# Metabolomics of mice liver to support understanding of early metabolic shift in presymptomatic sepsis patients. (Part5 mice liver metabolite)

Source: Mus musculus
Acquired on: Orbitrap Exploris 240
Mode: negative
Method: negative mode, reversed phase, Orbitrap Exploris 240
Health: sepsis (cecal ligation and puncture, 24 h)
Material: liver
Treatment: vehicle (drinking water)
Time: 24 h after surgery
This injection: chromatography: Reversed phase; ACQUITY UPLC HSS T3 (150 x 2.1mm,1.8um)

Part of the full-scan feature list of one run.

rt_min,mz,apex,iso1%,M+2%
1.23,246.073,2.2e5,-,-
1.23,203.082,1.9e5,-,-
1.23,326.109,1.9e5,-,-
1.23,346.011,1.9e5,-,-
1.23,370.026,1.4e5,-,-
1.23,304.870,9.0e4,-,-
1.23,203.074,8.0e4,-,-
1.23,345.104,5.4e4,-,-
1.23,73.030,5.2e4,-,-
1.24,412.031,2.4e5,-,-
1.24,273.979,2.3e5,-,-
1.24,323.979,1.9e5,27,-
1.24,403.036,1.6e5,-,-
1.24,323.079,1.4e5,-,-
1.24,487.000,1.3e5,-,-
1.24,201.071,1.2e5,-,-
1.24,275.045,1.2e5,-,-
1.24,95.014,9.6e4,-,-
1.24,167.952,9.2e4,-,-
1.24,424.032,8.8e4,-,-
1.24,481.000,8.4e4,-,-
1.24,278.981,8.4e4,-,-
1.24,286.989,6.5e4,-,-
1.24,158.939,5.4e4,-,-
1.24,314.984,5.3e4,-,-
1.24,343.995,5.2e4,-,-
1.25,277.973,2.0e5,-,-
1.25,339.838,1.8e5,-,-
1.25,181.072,1.2e5,-,-
1.25,99.009,1.2e5,-,-
1.25,267.030,1.0e5,-,-
1.25,217.048,8.9e4,-,-
1.25,228.799,8.3e4,-,-
1.25,171.947,5.3e4,-,-
1.26,305.918,2.5e5,-,-
1.26,242.052,1.4e5,-,-
1.26,295.025,1.1e5,-,-
1.26,249.020,1.0e5,-,-
1.26,229.047,7.1e4,-,-
1.26,247.057,7.0e4,-,-
1.26,187.038,6.7e4,-,-
1.26,239.077,6.4e4,-,-
1.26,256.050,3.8e4,-,-
1.27,151.061,2.8e5,-,-
1.27,247.041,2.7e5,-,-
1.27,397.116,2.6e5,-,-
1.27,162.983,1.8e5,-,-
1.27,197.067,7.5e4,-,-
1.27,424.911,4.0e4,-,-
1.28,323.060,2.4e5,-,-
1.28,194.103,2.1e5,-,-
1.28,308.099,2.1e5,14,-
1.28,260.089,1.6e5,-,-
1.28,178.881,1.6e5,-,-
1.28,162.077,1.2e5,-,-
1.28,230.126,6.8e4,-,-
1.28,180.879,6.2e4,-,-
1.28,269.088,5.8e4,-,-
1.28,343.046,4.5e4,-,-
1.28,287.148,3.7e4,-,-
1.29,159.870,1.7e5,-,-
1.30,164.039,2.1e5,-,-
1.30,272.054,1.3e5,-,-
1.30,174.088,1.3e5,-,-
1.30,269.941,1.2e5,-,-
1.30,131.083,1.0e5,-,-
1.30,313.950,1.0e5,-,-
1.30,142.999,9.3e4,-,-
1.30,350.070,7.5e4,-,-
1.30,236.078,6.7e4,-,-
1.30,387.116,6.1e4,-,-
1.30,116.035,4.0e4,-,-
1.32,275.002,2.5e5,7,-
1.32,244.142,2.4e5,-,-
1.32,161.009,1.9e5,-,-
1.32,214.997,1.6e5,-,-
1.32,339.897,1.1e5,-,-
1.32,341.894,1.1e5,-,-
1.32,216.993,6.6e4,-,-
1.32,335.929,6.5e4,-,-
1.32,307.915,5.7e4,-,-
1.32,256.992,5.6e4,-,-
1.32,357.104,5.1e4,-,-
1.32,196.986,4.5e4,-,-
1.32,277.904,4.4e4,-,-
1.32,301.926,4.3e4,-,-
1.33,177.041,2.2e5,-,-
1.33,237.934,2.0e5,-,-
1.33,247.963,1.1e5,-,-
1.33,195.811,7.6e4,-,-
1.33,195.045,7.0e4,-,-
1.33,213.017,6.6e4,-,-
1.33,199.805,5.1e4,-,-
1.33,265.929,4.9e4,-,-
1.33,293.968,4.9e4,-,-
1.33,265.015,4.7e4,-,-
1.33,219.009,4.7e4,-,-
1.33,158.847,4.5e4,-,-
1.33,345.097,4.5e4,-,-
1.33,212.023,4.0e4,-,-
